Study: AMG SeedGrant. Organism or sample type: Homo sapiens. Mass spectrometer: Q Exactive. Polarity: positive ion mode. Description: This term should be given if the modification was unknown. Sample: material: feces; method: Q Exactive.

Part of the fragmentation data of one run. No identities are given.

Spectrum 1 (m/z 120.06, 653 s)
BEGIN PEAKS
79.0296|73%
80.0373|9%
93.0451|100%
END PEAKS

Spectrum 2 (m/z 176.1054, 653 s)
BEGIN PEAKS
82.0530|21%
93.0452|4%
94.0529|14%
95.0607|8%
108.0684|5%
109.0397|2%
120.0556|3%
134.0712|29%
135.0790|100%
136.0741|3%
149.0820|2%
153.0897|3%
161.0817|4%
176.1055|84%
END PEAKS

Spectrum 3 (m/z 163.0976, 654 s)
BEGIN PEAKS
81.0452|42%
82.0530|54%
95.0608|10%
97.0762|3%
98.0716|3%
105.0449|2%
109.0765|2%
121.0761|4%
122.0714|67%
123.0792|73%
136.0868|28%
140.0817|10%
146.0710|7%
163.0976|100%
END PEAKS

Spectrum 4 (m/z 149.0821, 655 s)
BEGIN PEAKS
81.0452|7%
83.0608|2%
85.0402|11%
95.0608|2%
107.0607|10%
108.0565|18%
108.0684|58%
109.0641|4%
109.0763|4%
121.0285|4%
122.0714|41%
132.0556|4%
140.0817|13%
149.0822|100%
END PEAKS

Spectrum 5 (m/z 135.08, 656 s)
BEGIN PEAKS
83.0248|2%
84.0323|8%
93.0451|95%
94.0529|92%
95.0605|5%
108.0689|3%
135.0795|100%
END PEAKS

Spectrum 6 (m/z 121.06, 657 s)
BEGIN PEAKS
80.0329|2%
80.0375|4%
80.0500|4%
81.0452|93%
94.0482|2%
94.0657|4%
106.0402|6%
121.0636|100%
END PEAKS

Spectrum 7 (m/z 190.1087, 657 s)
BEGIN PEAKS
80.0500|8%
85.0400|5%
108.0561|8%
110.0715|3%
122.0714|5%
148.0866|7%
148.9960|4%
149.0234|8%
149.0820|100%
150.0899|12%
163.0977|6%
167.0062|10%
173.0821|9%
190.1083|44%
END PEAKS

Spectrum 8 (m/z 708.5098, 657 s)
BEGIN PEAKS
115.9589|3%
137.1197|3%
260.7151|3%
439.2029|13%
495.2650|59%
551.3282|45%
553.3376|3%
607.3896|58%
609.3992|5%
637.9070|3%
656.0260|3%
663.4536|100%
665.4577|22%
708.5071|38%
END PEAKS

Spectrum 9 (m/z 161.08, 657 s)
BEGIN PEAKS
79.0296|10%
92.0499|3%
93.0452|21%
95.0607|5%
96.0448|6%
107.0604|4%
108.0560|3%
111.0551|3%
119.0606|7%
120.0558|66%
121.0637|28%
134.0713|21%
138.0663|5%
161.0820|100%
END PEAKS

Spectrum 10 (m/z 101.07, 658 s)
BEGIN PEAKS
83.0245|3%
83.0611|3%
84.0451|2%
84.0687|17%
84.0813|76%
86.0843|9%
101.0713|100%
END PEAKS

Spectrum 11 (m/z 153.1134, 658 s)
BEGIN PEAKS
85.0765|6%
95.0607|15%
109.0761|3%
110.0715|10%
111.0796|14%
111.0918|20%
112.0871|100%
136.0868|32%
153.1132|46%
END PEAKS

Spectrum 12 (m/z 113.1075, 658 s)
BEGIN PEAKS
79.0547|4%
81.0579|4%
82.0656|3%
83.0609|27%
84.0812|2%
85.0765|3%
86.0606|3%
86.0799|2%
90.0012|5%
95.0607|2%
96.0812|100%
99.0063|6%
113.1075|62%
END PEAKS

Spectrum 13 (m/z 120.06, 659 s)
BEGIN PEAKS
79.0296|66%
80.0374|6%
93.0451|100%
END PEAKS

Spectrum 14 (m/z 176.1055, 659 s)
BEGIN PEAKS
82.0531|13%
93.0451|3%
94.0529|12%
95.0608|6%
108.0685|4%
134.0712|28%
135.0790|100%
136.0742|4%
149.0821|3%
153.0895|3%
161.0822|3%
176.1056|68%
END PEAKS

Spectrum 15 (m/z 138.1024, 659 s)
BEGIN PEAKS
80.0500|7%
81.0452|4%
82.0656|5%
83.0609|6%
94.0655|4%
95.0607|9%
96.0561|5%
96.0810|2%
97.0400|4%
97.0764|28%
98.0842|2%
111.0919|7%
121.0761|25%
138.1024|100%
END PEAKS

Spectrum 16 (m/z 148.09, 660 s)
BEGIN PEAKS
80.0501|4%
105.0452|1%
107.0607|63%
108.0684|6%
120.9651|2%
121.0760|14%
123.9643|6%
124.9679|6%
125.0709|4%
131.0603|2%
148.0868|100%
END PEAKS

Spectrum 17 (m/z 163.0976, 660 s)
BEGIN PEAKS
81.0452|49%
82.0530|53%
95.0607|8%
97.0762|3%
98.0716|4%
110.0714|3%
121.0762|4%
122.0713|70%
123.0791|78%
136.0868|26%
140.0818|12%
146.0714|5%
163.0975|100%
END PEAKS

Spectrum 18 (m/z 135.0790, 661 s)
BEGIN PEAKS
83.0245|3%
84.0323|10%
93.0451|100%
94.0529|90%
95.0607|3%
108.0687|2%
135.0789|100%
END PEAKS

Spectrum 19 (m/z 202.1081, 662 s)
BEGIN PEAKS
79.0297|3%
93.0451|3%
114.9564|7%
120.0557|10%
121.0633|2%
132.9671|4%
134.0713|4%
161.0820|100%
162.0898|5%
175.0978|5%
178.9594|10%
179.0927|12%
196.9701|3%
202.1084|37%
END PEAKS

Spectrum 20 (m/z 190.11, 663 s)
BEGIN PEAKS
80.0499|8%
85.0401|4%
107.0607|4%
108.0560|10%
122.0713|7%
148.0863|6%
148.9958|4%
149.0231|8%
149.0819|100%
150.0897|13%
163.0974|7%
167.0066|9%
173.0818|10%
190.1082|48%
END PEAKS

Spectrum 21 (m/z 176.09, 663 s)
BEGIN PEAKS
82.0530|21%
93.0450|4%
94.0529|12%
95.0607|8%
108.0684|5%
120.0555|3%
134.0712|30%
135.0789|100%
136.0741|3%
149.0819|3%
153.0894|5%
161.0818|3%
END PEAKS

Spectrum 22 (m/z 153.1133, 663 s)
BEGIN PEAKS
83.0611|2%
85.0765|8%
89.0025|2%
95.0607|16%
98.0076|3%
109.0763|4%
110.0716|9%
111.0797|11%
111.0918|22%
112.0871|100%
136.0868|34%
153.1132|53%
END PEAKS

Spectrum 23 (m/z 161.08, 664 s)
BEGIN PEAKS
79.0296|12%
93.0451|22%
95.0606|6%
96.0447|5%
107.0606|5%
108.0557|3%
111.0556|3%
119.0605|7%
120.0557|69%
121.0635|29%
134.0713|19%
138.0660|6%
144.0554|3%
161.0820|100%
END PEAKS

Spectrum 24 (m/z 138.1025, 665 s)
BEGIN PEAKS
80.0500|5%
81.0452|3%
82.0656|5%
83.0609|5%
94.0655|4%
95.0608|10%
96.0560|4%
96.0811|3%
97.0398|4%
97.0764|26%
98.0842|3%
111.0919|5%
121.0761|28%
138.1024|100%
END PEAKS

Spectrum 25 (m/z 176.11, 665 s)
BEGIN PEAKS
82.0531|21%
93.0451|3%
94.0529|13%
95.0607|9%
108.0685|4%
120.0557|3%
134.0712|31%
135.0790|100%
136.0743|4%
149.0819|4%
153.0895|4%
161.0815|4%
END PEAKS

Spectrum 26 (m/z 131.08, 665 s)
BEGIN PEAKS
78.9994|4%
85.0765|8%
87.0045|4%
88.0047|100%
97.0099|82%
98.0478|2%
106.0151|6%
107.9509|3%
113.9641|3%
115.9642|32%
116.9721|8%
131.0814|2%
END PEAKS

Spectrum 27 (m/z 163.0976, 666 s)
BEGIN PEAKS
81.0453|42%
82.0530|50%
95.0607|8%
97.0763|4%
98.0716|3%
105.0450|2%
121.0761|4%
122.0474|2%
122.0714|70%
123.0792|69%
136.0868|27%
140.0817|13%
146.0712|6%
163.0976|100%
END PEAKS

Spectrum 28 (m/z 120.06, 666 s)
BEGIN PEAKS
79.0296|72%
80.0374|8%
93.0451|100%
END PEAKS

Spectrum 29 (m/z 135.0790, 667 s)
BEGIN PEAKS
83.0244|3%
84.0324|10%
93.0451|99%
94.0529|100%
95.0608|4%
135.0790|100%
END PEAKS

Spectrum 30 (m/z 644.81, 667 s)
BEGIN PEAKS
81.0317|19%
99.0806|9%
115.0756|19%
117.0912|100%
118.0945|5%
175.1327|59%
176.1362|5%
186.1233|13%
215.1449|12%
233.1746|32%
234.1786|8%
244.1645|5%
273.1857|4%
291.2167|11%
END PEAKS

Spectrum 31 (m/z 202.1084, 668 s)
BEGIN PEAKS
79.0296|4%
93.0451|3%
114.9566|5%
120.0557|10%
132.9668|4%
134.0714|4%
161.0820|100%
162.0898|6%
175.0975|6%
178.9594|10%
179.0925|13%
196.9702|2%
202.1084|44%
END PEAKS

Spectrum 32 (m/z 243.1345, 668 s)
BEGIN PEAKS
114.9561|3%
132.9678|2%
161.0820|32%
178.9596|32%
179.0923|10%
196.9704|3%
201.9757|7%
202.1084|100%
220.1190|71%
243.1359|44%
END PEAKS

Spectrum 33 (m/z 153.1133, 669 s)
BEGIN PEAKS
85.0765|7%
89.0023|3%
95.0608|17%
109.0763|4%
110.0715|9%
111.0797|10%
111.0918|20%
112.0871|100%
136.0868|33%
153.1131|48%
END PEAKS

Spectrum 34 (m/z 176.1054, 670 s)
BEGIN PEAKS
82.0530|19%
93.0451|3%
94.0529|12%
95.0607|7%
108.0684|5%
120.0559|2%
134.0712|31%
135.0790|100%
136.0742|5%
149.0819|4%
153.0894|5%
161.0818|4%
176.1055|79%
END PEAKS

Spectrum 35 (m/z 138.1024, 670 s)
BEGIN PEAKS
80.0499|5%
81.0452|3%
82.0656|4%
83.0608|4%
94.0655|3%
95.0607|7%
96.0560|5%
96.0811|3%
97.0400|5%
97.0764|22%
98.0841|3%
111.0920|4%
121.0761|24%
138.1024|100%
END PEAKS

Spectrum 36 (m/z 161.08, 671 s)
BEGIN PEAKS
79.0296|12%
93.0451|24%
95.0606|5%
96.0448|6%
107.0606|5%
108.0558|3%
111.0554|3%
119.0605|7%
120.0557|71%
121.0635|28%
134.0712|20%
135.0661|3%
138.0659|6%
161.0819|100%
END PEAKS

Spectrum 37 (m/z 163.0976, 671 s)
BEGIN PEAKS
81.0452|42%
82.0530|54%
83.0609|2%
95.0608|10%
97.0765|3%
98.0717|4%
121.0761|3%
122.0476|2%
122.0714|63%
123.0792|72%
136.0869|27%
140.0816|11%
146.0709|6%
163.0976|100%
END PEAKS

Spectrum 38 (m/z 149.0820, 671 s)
BEGIN PEAKS
81.0452|8%
85.0400|8%
95.0605|2%
107.0608|13%
108.0568|18%
108.0684|94%
109.0763|3%
121.0284|6%
122.0713|44%
132.0557|2%
140.0815|12%
149.0820|100%
END PEAKS

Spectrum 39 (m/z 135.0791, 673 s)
BEGIN PEAKS
82.0530|2%
83.0245|3%
84.0323|9%
93.0452|93%
94.0530|82%
95.0609|3%
108.0687|3%
135.0790|100%
END PEAKS

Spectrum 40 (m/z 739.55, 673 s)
BEGIN PEAKS
101.0960|8%
115.0755|16%
117.0912|72%
156.1018|100%
174.1126|8%
175.1329|35%
214.1436|33%
232.1544|7%
233.1746|31%
272.1840|24%
330.2276|22%
377.7683|6%
388.2680|5%
447.3415|6%
END PEAKS

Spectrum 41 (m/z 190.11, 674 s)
BEGIN PEAKS
80.0500|9%
85.0403|5%
107.0606|4%
108.0562|10%
110.0717|4%
122.0715|5%
148.0863|7%
149.0233|8%
149.0820|100%
150.0897|15%
163.0981|7%
167.0067|10%
173.0821|9%
190.1081|47%
END PEAKS

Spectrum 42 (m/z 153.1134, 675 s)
BEGIN PEAKS
85.0766|8%
89.0019|3%
95.0607|13%
98.0075|5%
109.0764|2%
110.0717|9%
111.0796|15%
111.0918|21%
112.0872|100%
136.0868|31%
153.1132|42%
END PEAKS

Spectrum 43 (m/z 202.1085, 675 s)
BEGIN PEAKS
79.0298|3%
93.0452|4%
114.9564|11%
120.0556|10%
122.0713|2%
132.9668|6%
134.0714|5%
161.0820|100%
162.0899|7%
175.0975|6%
178.9596|13%
179.0925|11%
196.9698|2%
202.1084|41%
END PEAKS

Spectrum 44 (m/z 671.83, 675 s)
BEGIN PEAKS
86.0605|100%
87.0639|2%
101.0963|3%
115.0757|7%
117.0911|34%
131.0980|2%
144.1018|24%
175.1323|19%
202.1432|8%
233.1741|21%
260.1853|3%
275.7017|3%
278.1948|3%
291.2155|3%
END PEAKS

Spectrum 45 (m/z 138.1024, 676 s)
BEGIN PEAKS
80.0500|5%
81.0454|3%
82.0655|4%
83.0608|4%
94.0656|3%
95.0607|9%
96.0560|5%
96.0811|2%
97.0401|5%
97.0764|30%
98.0843|3%
111.0919|6%
121.0761|22%
138.1024|100%
END PEAKS

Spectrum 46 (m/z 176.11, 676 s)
BEGIN PEAKS
82.0531|18%
93.0453|4%
94.0530|12%
95.0608|6%
108.0684|5%
134.0712|30%
135.0790|100%
136.0743|5%
149.0820|4%
153.0896|4%
161.0820|3%
END PEAKS

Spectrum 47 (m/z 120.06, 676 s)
BEGIN PEAKS
79.0296|72%
80.0376|8%
93.0451|100%
END PEAKS

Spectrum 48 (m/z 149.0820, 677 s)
BEGIN PEAKS
81.0452|7%
83.0614|2%
85.0403|7%
95.0612|4%
107.0609|11%
108.0569|19%
108.0685|92%
109.0766|4%
121.0287|10%
122.0714|48%
140.0819|10%
149.0824|100%
END PEAKS

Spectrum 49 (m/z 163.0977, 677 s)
BEGIN PEAKS
81.0452|49%
82.0530|55%
95.0607|8%
97.0765|4%
98.0716|3%
109.0763|2%
121.0760|3%
122.0476|3%
122.0714|72%
123.0792|70%
136.0868|27%
140.0817|13%
146.0710|6%
163.0976|100%
END PEAKS

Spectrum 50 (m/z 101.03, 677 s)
BEGIN PEAKS
83.0245|4%
84.0448|4%
84.0686|23%
84.0813|100%
86.0843|14%
END PEAKS

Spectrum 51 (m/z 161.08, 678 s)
BEGIN PEAKS
79.0296|13%
92.0499|3%
93.0451|22%
95.0607|5%
96.0447|5%
107.0607|5%
108.0559|2%
111.0553|3%
119.0604|6%
120.0557|74%
121.0636|33%
134.0712|22%
138.0662|6%
161.0820|100%
END PEAKS

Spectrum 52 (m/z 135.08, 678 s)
BEGIN PEAKS
82.0529|2%
83.0245|2%
84.0323|10%
93.0451|100%
94.0529|92%
95.0606|3%
108.0558|3%
135.0790|100%
END PEAKS

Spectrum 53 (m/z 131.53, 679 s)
BEGIN PEAKS
78.9992|3%
85.0764|3%
88.0047|100%
97.0099|80%
100.0144|2%
106.0150|6%
115.9642|31%
116.9721|7%
END PEAKS

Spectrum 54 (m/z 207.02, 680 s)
BEGIN PEAKS
115.9643|100%
116.9719|6%
133.9745|35%
137.0822|27%
156.9908|5%
157.0053|3%
161.0822|20%
164.1183|3%
165.0769|8%
165.1131|6%
165.9910|14%
179.0929|25%
184.0013|34%
192.1460|3%
END PEAKS

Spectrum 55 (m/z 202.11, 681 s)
BEGIN PEAKS
79.0297|4%
93.0451|3%
114.9564|9%
120.0557|10%
121.0635|2%
132.9666|5%
134.0711|3%
161.0820|100%
162.0893|5%
175.0976|4%
178.9595|14%
179.0925|14%
196.9702|3%
202.1084|42%
END PEAKS

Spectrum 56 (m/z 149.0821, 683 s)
BEGIN PEAKS
81.0454|9%
83.0609|2%
85.0404|8%
95.0607|3%
107.0607|9%
108.0566|18%
108.0685|77%
109.0638|2%
109.0767|2%
121.0289|6%
122.0713|42%
132.0559|2%
140.0818|16%
149.0823|100%
END PEAKS

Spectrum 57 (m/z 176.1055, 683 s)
BEGIN PEAKS
82.0531|22%
93.0449|4%
94.0529|15%
95.0608|9%
108.0683|5%
120.0562|3%
134.0712|30%
135.0790|100%
136.0743|5%
149.0823|3%
153.0898|3%
161.0822|4%
176.1056|84%
END PEAKS

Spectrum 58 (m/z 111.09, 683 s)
BEGIN PEAKS
83.0609|1%
84.0811|1%
88.0047|36%
94.0655|4%
96.0560|1%
96.0685|2%
97.0099|35%
106.0151|4%
111.0919|100%
END PEAKS

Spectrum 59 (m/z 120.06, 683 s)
BEGIN PEAKS
79.0296|76%
80.0375|9%
93.0451|100%
END PEAKS

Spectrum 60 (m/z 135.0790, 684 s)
BEGIN PEAKS
83.0245|3%
84.0323|10%
93.0451|100%
94.0529|99%
95.0607|4%
108.0683|4%
135.0790|100%
END PEAKS

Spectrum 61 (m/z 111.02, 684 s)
BEGIN PEAKS
84.0814|3%
88.0047|89%
94.0656|17%
96.0559|3%
96.0685|6%
97.0099|100%
106.0150|9%
END PEAKS

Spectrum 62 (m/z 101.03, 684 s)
BEGIN PEAKS
83.0247|2%
83.0608|2%
84.0450|4%
84.0687|25%
84.0813|100%
85.0526|2%
86.0844|11%
END PEAKS

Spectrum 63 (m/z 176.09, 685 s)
BEGIN PEAKS
82.0530|20%
93.0451|3%
94.0529|12%
95.0607|8%
108.0684|5%
120.0558|2%
134.0712|30%
135.0790|100%
136.0743|3%
149.0818|2%
153.0894|4%
161.0818|4%
END PEAKS

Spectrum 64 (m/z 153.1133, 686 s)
BEGIN PEAKS
85.0765|6%
89.0024|4%
95.0608|17%
98.0077|3%
109.0763|3%
110.0716|8%
111.0797|10%
111.0919|19%
112.0872|100%
136.0869|28%
153.1133|47%
END PEAKS

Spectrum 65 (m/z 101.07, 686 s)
BEGIN PEAKS
83.0245|3%
83.0496|2%
83.0609|2%
84.0449|2%
84.0687|16%
84.0813|78%
86.0844|9%
101.0713|100%
END PEAKS

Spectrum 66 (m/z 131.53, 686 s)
BEGIN PEAKS
78.9993|3%
85.0765|3%
88.0047|100%
97.0099|77%
106.0151|5%
115.9642|32%
116.9721|7%
END PEAKS

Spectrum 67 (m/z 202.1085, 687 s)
BEGIN PEAKS
79.0296|3%
93.0452|3%
114.9565|10%
120.0558|11%
132.9670|6%
134.0715|3%
161.0820|100%
162.0896|5%
175.0979|5%
178.9595|16%
179.0925|12%
196.9695|3%
202.1085|38%
END PEAKS

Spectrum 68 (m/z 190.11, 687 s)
BEGIN PEAKS
80.0501|10%
107.0607|3%
108.0560|8%
122.0715|7%
124.0870|4%
148.0867|7%
148.9959|5%
149.0233|8%
149.0820|100%
150.0898|12%
163.0976|7%
167.0066|13%
173.0821|10%
190.1082|48%
END PEAKS

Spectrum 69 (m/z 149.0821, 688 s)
BEGIN PEAKS
81.0452|10%
83.0608|3%
85.0401|10%
95.0609|3%
107.0606|13%
108.0568|17%
108.0684|74%
109.0764|3%
121.0284|5%
122.0714|44%
132.0559|2%
140.0817|14%
149.0823|100%
END PEAKS

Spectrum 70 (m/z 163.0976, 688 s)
BEGIN PEAKS
81.0453|44%
82.0531|51%
95.0607|8%
97.0763|3%
98.0716|4%
109.0761|2%
121.0761|3%
122.0714|63%
123.0792|73%
136.0869|27%
140.0817|14%
146.0712|5%
163.0976|100%
END PEAKS

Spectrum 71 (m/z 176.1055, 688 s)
BEGIN PEAKS
82.0531|22%
93.0452|4%
94.0530|12%
95.0607|9%
108.0684|5%
120.0559|3%
134.0712|32%
135.0790|100%
136.0742|3%
149.0821|2%
153.0895|4%
161.0821|4%
176.1056|88%
END PEAKS

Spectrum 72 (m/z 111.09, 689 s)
BEGIN PEAKS
84.0812|1%
88.0047|34%
94.0655|5%
96.0686|2%
97.0099|39%
106.0152|3%
111.0919|100%
END PEAKS

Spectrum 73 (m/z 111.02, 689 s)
BEGIN PEAKS
83.0610|2%
84.0811|3%
88.0047|97%
94.0655|13%
96.0561|3%
96.0686|6%
97.0099|100%
106.0150|8%
END PEAKS

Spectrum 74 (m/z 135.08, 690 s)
BEGIN PEAKS
81.0452|2%
83.0246|3%
84.0323|11%
93.0451|93%
94.0529|91%
95.0606|3%
108.0684|2%
135.0790|100%
END PEAKS

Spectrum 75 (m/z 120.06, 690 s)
BEGIN PEAKS
79.0296|69%
80.0374|6%
93.0451|100%
END PEAKS

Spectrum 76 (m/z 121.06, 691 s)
BEGIN PEAKS
80.0331|2%
80.0376|4%
80.0501|3%
81.0452|82%
94.0484|2%
94.0657|3%
106.0403|6%
121.0638|100%
END PEAKS

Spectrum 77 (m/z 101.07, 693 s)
BEGIN PEAKS
83.0245|4%
84.0686|20%
84.0813|86%
86.0843|9%
101.0713|100%
END PEAKS

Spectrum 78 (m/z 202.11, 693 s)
BEGIN PEAKS
79.0295|2%
93.0452|3%
114.9564|13%
120.0557|11%
132.9668|9%
134.0710|4%
161.0820|100%
162.0900|4%
175.0978|5%
178.9595|19%
179.0925|12%
196.9701|3%
202.1084|38%
END PEAKS

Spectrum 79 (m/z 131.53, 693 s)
BEGIN PEAKS
78.9994|3%
85.0766|3%
88.0047|100%
91.0294|3%
97.0099|77%
106.0151|6%
115.9643|30%
116.9723|7%
END PEAKS

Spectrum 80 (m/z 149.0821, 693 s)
BEGIN PEAKS
81.0453|8%
83.0609|3%
85.0402|6%
107.0608|11%
108.0567|17%
108.0684|82%
109.0764|3%
121.0285|5%
122.0714|39%
132.0554|2%
140.0816|14%
149.0822|100%
END PEAKS

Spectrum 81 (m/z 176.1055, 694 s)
BEGIN PEAKS
82.0531|25%
93.0449|4%
94.0529|12%
95.0608|10%
108.0685|7%
120.0557|2%
134.0712|30%
135.0790|100%
136.0742|3%
149.0817|2%
153.0896|3%
161.0816|5%
176.1055|96%
END PEAKS

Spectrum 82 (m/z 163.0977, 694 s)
BEGIN PEAKS
81.0453|47%
82.0531|57%
83.0611|2%
95.0609|9%
97.0763|2%
98.0719|5%
121.0763|5%
122.0714|71%
123.0792|74%
136.0869|30%
140.0817|10%
146.0710|5%
163.0976|100%
END PEAKS

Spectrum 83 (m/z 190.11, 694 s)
BEGIN PEAKS
80.0501|10%
85.0400|4%
108.0560|10%
110.0715|5%
122.0716|7%
124.0871|4%
148.0868|8%
149.0232|7%
149.0820|100%
150.0898|13%
163.0978|8%
167.0063|13%
173.0819|13%
190.1083|53%
END PEAKS

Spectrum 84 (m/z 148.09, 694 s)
BEGIN PEAKS
80.0499|4%
106.9047|1%
107.0607|46%
108.0686|5%
120.0564|1%
120.9651|6%
121.0761|12%
123.9645|8%
124.9680|2%
125.0710|4%
131.0601|1%
138.8522|1%
148.0868|100%
END PEAKS

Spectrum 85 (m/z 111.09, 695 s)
BEGIN PEAKS
78.9991|1%
83.0608|1%
84.0812|1%
88.0047|40%
94.0654|4%
96.0560|1%
96.0686|1%
97.0099|43%
106.0151|4%
111.0919|100%
END PEAKS

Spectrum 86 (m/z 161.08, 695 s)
BEGIN PEAKS
79.0296|11%
93.0451|26%
95.0608|6%
96.0447|6%
107.0605|4%
108.0557|4%
111.0556|4%
119.0605|8%
120.0557|79%
121.0635|26%
134.0712|19%
138.0662|7%
144.0559|3%
161.0820|100%
END PEAKS

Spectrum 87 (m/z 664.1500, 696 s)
BEGIN PEAKS
81.0316|12%
99.0808|4%
101.0966|6%
115.0758|5%
117.0911|100%
118.0945|11%
175.1325|50%
186.1237|15%
215.1447|10%
233.1743|38%
234.1788|5%
273.1880|6%
291.2162|15%
349.2567|4%
END PEAKS

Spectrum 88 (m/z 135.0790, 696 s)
BEGIN PEAKS
83.0245|2%
84.0323|11%
93.0451|99%
94.0529|89%
95.0608|5%
108.0558|2%
108.0684|3%
135.0790|100%
END PEAKS

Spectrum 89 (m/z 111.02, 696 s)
BEGIN PEAKS
83.0609|3%
84.0812|3%
88.0047|86%
94.0655|10%
96.0560|4%
96.0686|5%
97.0099|100%
106.0150|7%
END PEAKS

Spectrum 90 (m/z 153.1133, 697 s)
BEGIN PEAKS
85.0765|7%
89.0024|4%
95.0608|15%
98.0076|5%
109.0763|4%
110.0714|9%
111.0797|10%
111.0918|22%
112.0358|3%
112.0871|100%
136.0868|31%
153.1132|51%
END PEAKS

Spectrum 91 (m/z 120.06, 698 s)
BEGIN PEAKS
79.0296|61%
80.0374|6%
93.0451|100%
END PEAKS
